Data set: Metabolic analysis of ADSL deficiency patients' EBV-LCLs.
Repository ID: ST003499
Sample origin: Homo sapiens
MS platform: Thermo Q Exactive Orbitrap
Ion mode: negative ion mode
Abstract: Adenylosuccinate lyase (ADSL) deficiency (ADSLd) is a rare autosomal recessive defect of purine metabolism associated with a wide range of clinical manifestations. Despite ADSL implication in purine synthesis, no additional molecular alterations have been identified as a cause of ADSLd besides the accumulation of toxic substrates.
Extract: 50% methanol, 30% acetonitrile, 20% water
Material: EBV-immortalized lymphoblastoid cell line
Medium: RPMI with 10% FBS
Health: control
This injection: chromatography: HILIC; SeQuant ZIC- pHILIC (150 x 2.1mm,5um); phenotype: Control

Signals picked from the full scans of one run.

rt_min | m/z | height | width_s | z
8.73 | 302.073 | 1.6e5 | 28 | -
8.73 | 220.767 | 7.0e4 | 42 | -
8.73 | 221.067 | 6.3e4 | 39 | -
8.75 | 239.077 | 1.0e5 | 33 | -
8.78 | 275.054 | 9.5e4 | 27 | -
8.80 | 94.984 | 7.4e4 | 28 | -
8.82 | 84.009 | 8.4e5 | 9 | -
8.82 | 114.936 | 1.1e5 | 8 | -
8.82 | 99.020 | 6.3e4 | 29 | -
8.84 | 113.025 | 3.9e5 | 38 | -
8.84 | 135.971 | 6.3e4 | 95 | -
8.86 | 260.980 | 4.8e5 | 29 | -
8.86 | 116.929 | 4.7e5 | 11 | -
8.86 | 211.001 | 3.2e5 | 14 | -
8.86 | 83.036 | 7.6e4 | 112 | -
8.88 | 166.023 | 8.7e4 | 39 | -
8.88 | 193.065 | 8.6e4 | 14 | -
8.90 | 242.052 | 6.5e5 | 32 | -
8.90 | 217.030 | 2.5e5 | 29 | -
8.92 | 359.120 | 7.3e4 | 24 | -
8.94 | 215.033 | 7.1e5 | 30 | -
8.94 | 349.162 | 1.7e5 | 27 | -
8.94 | 118.046 | 8.1e4 | 9 | -
8.94 | 351.962 | 6.7e4 | 11 | -
8.97 | 119.054 | 6.3e5 | 6 | -
8.97 | 258.982 | 4.4e5 | 30 | -
8.97 | 245.997 | 1.4e5 | 13 | -
8.97 | 219.186 | 1.2e5 | 30 | -
8.97 | 118.064 | 6.0e4 | 16 | -
8.97 | 219.208 | 6.0e4 | 14 | -
8.99 | 259.091 | 4.1e5 | 11 | -
8.99 | 358.136 | 1.6e5 | 13 | -
8.99 | 203.029 | 1.4e5 | 15 | -
8.99 | 285.990 | 1.2e5 | 13 | -
8.99 | 118.046 | 1.2e5 | 6 | -
8.99 | 202.033 | 7.8e4 | 16 | -
9.01 | 125.900 | 3.2e5 | 15 | -
9.01 | 158.043 | 2.3e5 | 16 | -
9.01 | 180.025 | 1.0e5 | 11 | -
9.03 | 290.089 | 2.5e5 | 16 | -
9.03 | 293.016 | 1.1e5 | 16 | -
9.03 | 294.013 | 8.8e4 | 15 | -
9.03 | 300.130 | 8.2e4 | 14 | -
9.05 | 72.009 | 2.0e5 | 20 | -
9.05 | 369.994 | 1.2e5 | 14 | -
9.05 | 219.188 | 1.2e5 | 14 | -
9.05 | 124.040 | 1.2e5 | 305 | -
9.05 | 383.115 | 8.8e4 | 14 | -
9.05 | 94.993 | 7.3e4 | 32 | -
9.05 | 339.142 | 7.1e4 | 15 | -
9.05 | 335.937 | 6.8e4 | 10 | -
9.07 | 265.048 | 3.3e5 | 10 | -
9.07 | 74.025 | 2.5e5 | 68 | -
9.07 | 287.030 | 7.2e4 | 9 | -
9.07 | 79.956 | 6.1e4 | 6 | -
9.09 | 378.098 | 1.9e5 | 19 | -
9.09 | 328.125 | 1.2e5 | 11 | -
9.09 | 118.055 | 1.1e5 | 16 | -
9.09 | 118.038 | 9.5e4 | 5 | -
9.09 | 305.045 | 9.3e4 | 38 | -
9.09 | 166.040 | 6.9e4 | 10 | -
9.09 | 225.077 | 6.1e4 | 9 | -
9.13 | 308.099 | 4.5e5 | 18 | 1
9.13 | 126.012 | 3.7e5 | 6 | -
9.13 | 364.093 | 2.1e5 | 14 | -
9.13 | 143.916 | 1.6e5 | 6 | -
9.13 | 247.982 | 1.4e5 | 24 | -
9.15 | 124.002 | 4.7e5 | 19 | -
9.15 | 124.001 | 2.0e5 | 25 | -
9.15 | 169.066 | 9.0e4 | 161 | -
9.15 | 209.067 | 8.7e4 | 19 | -
9.15 | 141.056 | 7.5e4 | 145 | -
9.18 | 334.082 | 3.1e5 | 14 | 1
9.18 | 124.046 | 9.3e4 | 19 | -
9.18 | 313.051 | 8.3e4 | 15 | -
9.18 | 183.103 | 6.6e4 | 134 | -
9.18 | 139.040 | 6.2e4 | 27 | -
9.18 | 106.981 | 6.1e4 | 20 | -
9.20 | 123.995 | 2.6e5 | 15 | -
9.20 | 310.997 | 2.4e5 | 21 | -
9.20 | 543.016 | 2.0e5 | 15 | -
9.20 | 124.019 | 2.0e5 | 11 | -
9.20 | 564.998 | 1.4e5 | 18 | -
9.20 | 229.972 | 1.2e5 | 24 | -
9.20 | 690.014 | 8.4e4 | 13 | -
9.20 | 120.046 | 7.3e4 | 70 | -
9.20 | 382.049 | 6.3e4 | 18 | -
9.22 | 125.007 | 7.0e5 | 18 | -
9.22 | 124.004 | 4.7e5 | 15 | -
9.22 | 124.023 | 2.4e5 | 11 | -
9.22 | 521.034 | 2.2e5 | 14 | -
9.22 | 197.976 | 1.1e5 | 14 | -
9.22 | 123.990 | 1.1e5 | 9 | -
9.22 | 396.019 | 9.0e4 | 14 | -
9.22 | 185.046 | 7.6e4 | 137 | -
9.22 | 124.030 | 6.6e4 | 6 | -
9.22 | 357.940 | 6.3e4 | 11 | -
9.22 | 123.984 | 6.0e4 | 10 | -
9.24 | 125.900 | 4.1e5 | 19 | -
9.24 | 176.056 | 2.0e5 | 41 | -
